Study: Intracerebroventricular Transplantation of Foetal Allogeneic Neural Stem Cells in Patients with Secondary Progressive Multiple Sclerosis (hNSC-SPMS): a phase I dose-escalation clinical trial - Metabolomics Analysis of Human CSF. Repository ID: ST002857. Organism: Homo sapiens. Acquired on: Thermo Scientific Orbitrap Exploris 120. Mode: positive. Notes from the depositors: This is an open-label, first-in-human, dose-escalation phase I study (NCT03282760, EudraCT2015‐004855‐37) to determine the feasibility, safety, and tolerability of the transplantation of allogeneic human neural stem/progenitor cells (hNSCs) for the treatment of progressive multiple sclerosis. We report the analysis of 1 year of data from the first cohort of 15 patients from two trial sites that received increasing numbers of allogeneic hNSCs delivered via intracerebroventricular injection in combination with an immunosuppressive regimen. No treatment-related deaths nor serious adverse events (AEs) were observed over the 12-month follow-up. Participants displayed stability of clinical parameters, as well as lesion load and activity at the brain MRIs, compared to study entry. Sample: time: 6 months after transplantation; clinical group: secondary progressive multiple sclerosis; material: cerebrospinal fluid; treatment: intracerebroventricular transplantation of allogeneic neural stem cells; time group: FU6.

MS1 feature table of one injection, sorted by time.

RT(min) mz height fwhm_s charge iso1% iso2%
2.95 790.2485 6.3e4 6 - - -
2.95 141.9586 4.5e4 7 - - -
2.95 109.5218 4.0e4 7 - - -
2.95 102.1279 2.8e5 26 - - -
2.95 123.9645 2.0e5 7 - - -
2.95 105.9537 8.8e4 20 - - -
2.95 88.1122 8.5e4 9 - - -
2.95 624.8474 7.8e4 8 - - -
2.95 304.8943 5.8e4 2 - - -
2.95 367.2455 5.1e4 3 - - -
2.96 781.1884 1.7e5 4 1 63 62
2.96 135.0030 1.4e5 7 - - -
2.96 158.0964 8.5e4 20 - - -
2.96 406.9526 4.9e4 6 - - -
2.96 880.8272 4.6e4 7 - - -
2.96 540.8897 3.3e5 7 1 10 -
2.96 575.1057 2.4e5 4 1 39 29
2.96 270.9777 1.4e5 8 - - -
2.96 871.1810 1.2e5 3 1 68 61
2.96 378.3343 8.5e4 3 - - -
2.96 100.1123 6.6e4 19 - - -
2.96 184.9855 6.2e4 7 - - -
2.96 229.1410 4.9e4 19 - - -
2.96 633.4554 4.6e4 3 - - -
2.96 636.1486 4.5e4 6 - - -
2.96 712.1278 4.0e4 1 1 52 -
2.97 83.0605 6.4e5 1 - - -
2.97 708.1701 3.5e5 7 - - -
2.97 87.0918 3.2e5 1 - - -
2.97 376.3186 2.4e5 3 - - -
2.97 101.0711 1.7e5 2 - - -
2.97 840.1580 1.7e5 2 1 66 50
2.97 556.8604 8.4e4 8 - - -
2.97 100.0759 6.4e4 19 - - -
2.97 101.1075 5.5e4 3 - - -
2.97 511.1282 5.4e4 1 - - -
2.97 165.1134 5.4e4 3 - - -
2.97 630.1930 4.9e4 3 - - -
2.97 114.0664 4.5e4 3 - - -
2.97 536.1658 3.8e4 8 - - -
2.97 403.2327 4.7e5 23 1 26 -
2.97 103.9555 1.8e5 3 - - -
2.97 413.0907 4.5e4 4 - - -
2.97 110.5218 4.3e4 2 - - -
2.97 619.0986 6.9e5 2 1 48 36
2.97 247.1666 2.7e5 19 1 15 -
2.97 472.9021 2.6e5 7 - - -
2.97 227.9548 2.2e5 9 - - -
2.97 420.8851 1.5e5 9 - - -
2.97 676.8648 1.1e5 7 - - -
2.97 597.1170 9.7e4 2 1 44 -
2.97 584.4738 7.2e4 3 1 34 -
2.97 490.8696 4.3e4 8 - - -
2.97 542.9280 4.3e4 7 - - -
2.98 294.9390 7.3e5 10 - - -
2.98 707.1696 5.7e5 7 - - -
2.98 799.1623 3.9e5 4 1 79 55
2.98 614.1430 3.1e5 2 1 55 33
2.98 608.8772 3.1e5 7 - - -
2.98 426.2181 3.1e5 23 1 16 -
2.98 794.2067 1.9e5 3 - - -
2.98 687.1666 1.5e5 2 1 54 47
2.98 488.1091 1.4e5 12 - - -
2.98 589.4290 1.2e5 2 1 24 -
2.98 635.1486 1.2e5 7 - - -
2.98 354.3368 8.1e4 3 - - -
2.98 217.1046 7.8e4 7 - - -
2.98 145.9792 6.2e4 7 - - -
2.98 377.3221 5.2e4 3 - - -
2.98 431.0683 4.9e4 2 - - -
2.98 795.2056 1.9e5 4 1 71 44
2.98 103.9555 1.5e5 16 - - -
2.98 431.9173 1.1e5 9 - - -
2.98 170.0964 8.8e4 22 - - -
2.98 684.2034 4.0e4 6 - - -
2.99 111.0204 1.3e5 21 - - -
2.99 540.4476 1.1e5 2 1 33 -
2.99 822.2383 4.6e4 3 - - -
2.99 791.2493 4.1e4 6 - - -
2.99 447.0996 2.0e5 2 1 30 25
2.99 545.4028 2.0e5 4 1 33 -
2.99 154.9902 8.6e4 19 - - -
3.00 429.0887 2.7e5 2 1 27 24
3.00 329.1596 6.8e4 17 - - -
3.00 357.0492 4.4e4 1 - - -
3.00 597.2018 3.9e4 2 - - -
3.00 725.1228 2.0e5 2 1 66 52
3.00 731.1308 1.3e5 2 - - -
3.00 363.9298 1.0e5 9 - - -
3.00 670.1563 9.1e4 2 - - -
3.01 501.3765 4.2e5 4 1 28 -
3.01 496.4211 1.5e5 2 1 25 -
3.01 256.2635 1.2e5 2 - - -
3.01 474.9400 5.1e4 7 - - -
3.01 667.1768 5.1e4 7 - - -
3.01 284.9102 4.4e4 8 - - -
3.01 545.1164 4.0e4 1 - - -
3.02 452.3947 1.1e5 4 1 29 -
3.02 573.1476 7.1e4 1 - - -
3.02 794.2265 5.4e4 2 - - -
